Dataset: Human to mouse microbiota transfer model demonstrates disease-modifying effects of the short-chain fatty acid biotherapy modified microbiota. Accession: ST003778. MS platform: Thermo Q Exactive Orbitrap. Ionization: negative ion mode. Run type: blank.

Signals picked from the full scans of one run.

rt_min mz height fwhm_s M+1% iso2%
17.89 317.8662 4.0e4 15 - -
17.90 366.8434 1.4e5 39 - -
17.90 101.9807 4.3e4 56 - -
17.90 94.9737 3.5e4 11 - -
17.92 452.8108 7.0e4 36 - -
17.92 416.8417 6.6e4 35 - -
17.92 399.8271 6.6e4 34 - -
17.92 407.8149 6.2e4 21 - -
17.92 313.8603 6.1e4 37 - -
17.92 416.8150 5.2e4 26 - -
17.92 552.7577 4.7e4 18 - -
17.92 477.7849 3.9e4 24 - -
17.92 223.7981 3.8e4 162 - -
17.93 402.8375 6.5e4 30 - -
17.93 469.7966 4.3e4 27 - -
17.93 522.7768 3.6e4 36 - -
17.95 368.8695 6.1e4 37 - -
17.95 530.7649 4.2e4 17 - -
17.95 463.8061 3.6e4 29 - -
17.98 516.7888 8.0e4 38 - -
17.98 572.7507 4.3e4 42 - -
17.98 502.7837 3.8e4 23 - -
17.98 505.7921 3.5e4 28 - -
18.00 296.8752 9.0e4 42 - -
18.00 419.8246 7.2e4 28 - -
18.00 377.8374 6.4e4 39 - -
18.00 369.8504 6.4e4 37 - -
18.00 355.8464 4.8e4 31 - -
18.00 299.8818 4.5e4 45 - -
18.00 263.8873 4.4e4 33 - -
18.00 480.7921 4.1e4 49 - -
18.00 302.8636 3.5e4 79 - -
18.01 483.8006 4.7e4 32 - -
18.03 247.9117 1.2e5 40 - -
18.03 450.8159 1.1e5 39 - -
18.03 341.8675 1.0e5 31 - -
18.03 434.8418 8.1e4 38 - -
18.03 297.8856 7.3e4 36 - -
18.03 252.8918 7.1e4 39 - -
18.03 494.7964 5.8e4 38 - -
18.03 472.8045 5.1e4 46 - -
18.05 248.9275 4.0e4 42 - -
18.05 600.7623 3.3e4 22 - -
18.06 316.8682 8.8e4 35 - -
18.06 333.8799 4.2e4 38 - -
18.08 349.8541 9.7e4 35 - -
18.08 441.8141 5.1e4 20 - -
18.08 291.8951 5.0e4 37 - -
18.08 547.7778 3.4e4 9 - -
18.09 358.8557 9.0e4 35 - -
18.09 305.8733 8.0e4 42 - -
18.09 362.8522 7.9e4 42 - -
18.11 312.8994 6.3e4 42 - -
18.11 422.8330 4.9e4 31 - -
18.11 206.9375 4.3e4 43 - -
18.11 352.8633 4.2e4 47 - -
18.11 403.8491 3.6e4 15 - -
18.11 658.7210 3.5e4 22 - -
18.11 504.7931 3.4e4 4 - -
18.13 350.8696 1.3e5 37 - -
18.13 338.8594 9.1e4 39 - -
18.13 361.8641 6.8e4 29 - -
18.13 285.8775 6.5e4 28 - -
18.13 202.9182 5.4e4 33 - -
18.13 500.8143 5.2e4 38 - -
18.13 367.8379 4.8e4 42 - -
18.13 536.7827 4.7e4 25 - -
18.13 286.9225 4.3e4 46 - -
18.13 372.8572 3.9e4 42 - -
18.13 544.7692 3.8e4 41 - -
18.13 250.9204 3.7e4 41 - -
18.13 400.8401 3.6e4 31 - -
18.13 412.8487 3.4e4 34 - -
18.13 594.7438 3.3e4 34 - -
18.14 411.8377 4.7e4 24 - -
18.14 408.8280 4.4e4 39 - -
18.14 400.8671 4.3e4 38 - -
18.14 258.9088 4.1e4 16 - -
18.14 289.8995 3.4e4 32 - -
18.16 394.8493 1.4e5 41 - -
18.16 388.8314 8.6e4 45 - -
18.16 428.8247 7.9e4 43 - -
18.16 300.8935 6.6e4 27 - -
18.16 461.8099 5.1e4 21 - -
18.16 556.7765 3.9e4 41 - -
18.16 523.7763 3.8e4 11 - -
18.16 622.7518 3.7e4 25 - -
18.16 344.8754 3.6e4 18 - -
18.16 462.8061 3.5e4 24 - -
18.16 221.8004 3.4e4 90 - -
18.18 308.8815 1.1e5 38 - -
18.18 232.8956 5.0e4 29 - -
18.18 414.8452 4.0e4 34 - -
18.18 456.8314 3.7e4 19 - -
18.18 511.7802 3.5e4 20 - -
18.18 94.9867 3.4e4 13 - -
18.19 288.8847 1.3e5 39 - -
18.19 146.9658 1.2e5 49 - -
18.19 235.9534 1.0e5 164 - -
18.19 154.9473 8.3e4 57 - -
